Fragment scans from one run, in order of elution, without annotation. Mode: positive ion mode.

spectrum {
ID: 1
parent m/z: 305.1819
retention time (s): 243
"m/z","abundance"
"105.0714","100"
"112.9162","125"
"138.0608","204"
"163.9675","149"
"213.9836","97"
"217.2245","207"
"221.1079","116"
"232.0723","94"
"243.8828","158"
"244.1564","143"
"245.1499","999"
"246.1542","204"
"248.0875","91"
"267.1782","88"
"267.2108","116"
"285.1419","100"
"289.1689","116"
"303.1631","113"
}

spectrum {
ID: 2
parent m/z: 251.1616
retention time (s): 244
"m/z","abundance"
"84.8790","60"
"106.0386","46"
"115.0368","52"
"116.0808","53"
"135.9362","64"
"141.0774","50"
"149.0593","53"
"149.9866","68"
"157.1036","68"
"164.9194","54"
"171.1185","68"
"177.1273","68"
"185.9790","56"
"189.1080","58"
"195.0994","45"
"199.9188","61"
"208.1084","66"
"208.1285","66"
"209.0829","39"
"211.1340","68"
"212.0025","46"
"213.0761","60"
"217.0749","61"
"227.1594","37"
"233.1437","53"
"236.1590","41"
"249.1442","236"
"251.1620","999"
}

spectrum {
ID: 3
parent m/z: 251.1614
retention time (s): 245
"m/z","abundance"
"114.9471","127"
"129.0751","107"
"176.9922","50"
"178.1194","124"
"185.9845","104"
"186.1067","117"
"186.8051","85"
"190.1193","87"
"209.9500","87"
"215.1789","112"
"224.1475","122"
"227.0994","87"
"229.1044","89"
"233.1497","77"
"237.0805","82"
"249.1042","75"
"249.1455","224"
"251.1630","999"
}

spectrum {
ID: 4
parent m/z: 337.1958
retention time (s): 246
"m/z","abundance"
"106.9999","246"
"122.1165","287"
"141.0231","246"
"164.9169","279"
"167.0992","188"
"169.1016","450"
"177.0849","344"
"181.0800","459"
"207.0990","401"
"235.1324","352"
"240.0624","49"
"265.1488","319"
"273.1352","262"
"279.2090","377"
"295.6795","172"
"296.0664","139"
"297.0638","270"
"301.1703","131"
"303.3017","385"
"315.0739","90"
"320.6947","360"
"321.2189","336"
"329.2408","270"
"332.9746","147"
"335.1463","295"
"335.1829","941"
"335.2098","287"
"337.1954","999"
}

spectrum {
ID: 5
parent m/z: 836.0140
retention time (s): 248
"m/z","abundance"
"155.1160","311"
"285.0714","333"
"286.1410","333"
"315.1199","319"
"319.9930","290"
"321.1333","282"
"371.1411","405"
"433.2454","304"
"457.3420","326"
"486.9229","398"
"537.1365","290"
"549.3224","434"
"551.3441","311"
"570.3003","311"
"579.3666","297"
"593.2025","297"
"638.6872","326"
"743.3652","391"
"775.3712","340"
"831.9252","369"
"832.4476","333"
"832.8604","999"
"833.0516","970"
"833.2602","311"
"833.4661","405"
"833.6368","413"
"833.9758","449"
"834.0391","420"
}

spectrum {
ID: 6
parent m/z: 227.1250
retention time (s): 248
"m/z","abundance"
"100.9328","215"
"109.1353","257"
"113.9614","190"
"147.9487","215"
"161.9681","239"
"185.0984","215"
"204.0914","288"
"209.1839","215"
"222.0532","282"
"225.0767","227"
"225.1100","270"
"227.1282","999"
}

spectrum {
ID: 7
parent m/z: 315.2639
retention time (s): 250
"m/z","abundance"
"83.8973","156"
"99.0540","231"
"155.8390","313"
"163.0462","190"
"185.2362","306"
"212.2010","999"
"212.9136","95"
"213.2059","530"
"236.1346","163"
"238.0807","129"
"247.1480","197"
"249.1514","272"
"252.2049","360"
"258.8989","285"
"276.2293","238"
"279.2044","292"
"285.2933","320"
"288.2998","109"
"295.1994","462"
"296.1418","224"
"300.2420","143"
"313.1630","768"
"313.2573","245"
"315.2652","313"
}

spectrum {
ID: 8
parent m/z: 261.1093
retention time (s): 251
"m/z","abundance"
"185.1358","115"
"204.9592","118"
"216.1404","162"
"226.1525","84"
"232.1691","134"
"243.1342","103"
"253.1094","156"
"261.1093","999"
}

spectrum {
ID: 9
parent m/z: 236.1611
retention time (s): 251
"m/z","abundance"
"106.0221","367"
"111.8569","302"
"156.0750","229"
"191.1415","330"
"210.1893","431"
"210.2326","302"
"210.9229","284"
"234.0775","247"
"236.1598","999"
}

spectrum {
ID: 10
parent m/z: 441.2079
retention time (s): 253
"m/z","abundance"
"75.8871","154"
"108.0794","140"
"157.0887","47"
"179.0849","105"
"179.1435","105"
"193.1500","134"
"194.0722","151"
"232.0753","96"
"233.1407","114"
"236.1161","58"
"272.1295","143"
"272.7504","93"
"285.9457","87"
"327.0811","181"
"353.8065","102"
"376.2581","111"
"394.8233","61"
"405.2246","70"
"409.2248","143"
"413.8235","84"
"425.3115","99"
"426.0301","58"
"426.3218","117"
"436.3745","90"
"438.7392","82"
"439.2594","93"
"439.2917","137"
"441.2090","999"
}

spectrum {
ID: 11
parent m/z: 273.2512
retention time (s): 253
"m/z","abundance"
"127.0233","999"
"129.0570","963"
"142.1243","857"
"191.9376","624"
"208.9333","696"
"212.1960","839"
"226.2185","714"
"254.1778","749"
"256.1839","642"
"271.0898","482"
}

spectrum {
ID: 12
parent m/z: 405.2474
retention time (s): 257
"m/z","abundance"
"95.0600","207"
"97.1026","207"
"107.0906","229"
"123.0907","276"
"125.0941","255"
"137.0897","191"
"171.1032","197"
"190.0838","282"
"217.1498","361"
"218.1496","244"
"227.1355","239"
"245.1397","760"
"271.7752","303"
"291.1183","207"
"311.0912","181"
"329.0857","202"
"343.1882","234"
"345.2745","234"
"349.0124","250"
"363.1822","202"
"369.2257","569"
"370.1717","260"
"371.2217","191"
"387.2349","999"
"388.2443","707"
"389.6599","191"
"403.1641","218"
"403.2224","239"
}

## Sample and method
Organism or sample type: Homo sapiens
Mass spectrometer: maXis
Preparation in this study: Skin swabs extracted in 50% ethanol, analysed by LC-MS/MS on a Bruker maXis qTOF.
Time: day 6
Material: facial skin swab
Project: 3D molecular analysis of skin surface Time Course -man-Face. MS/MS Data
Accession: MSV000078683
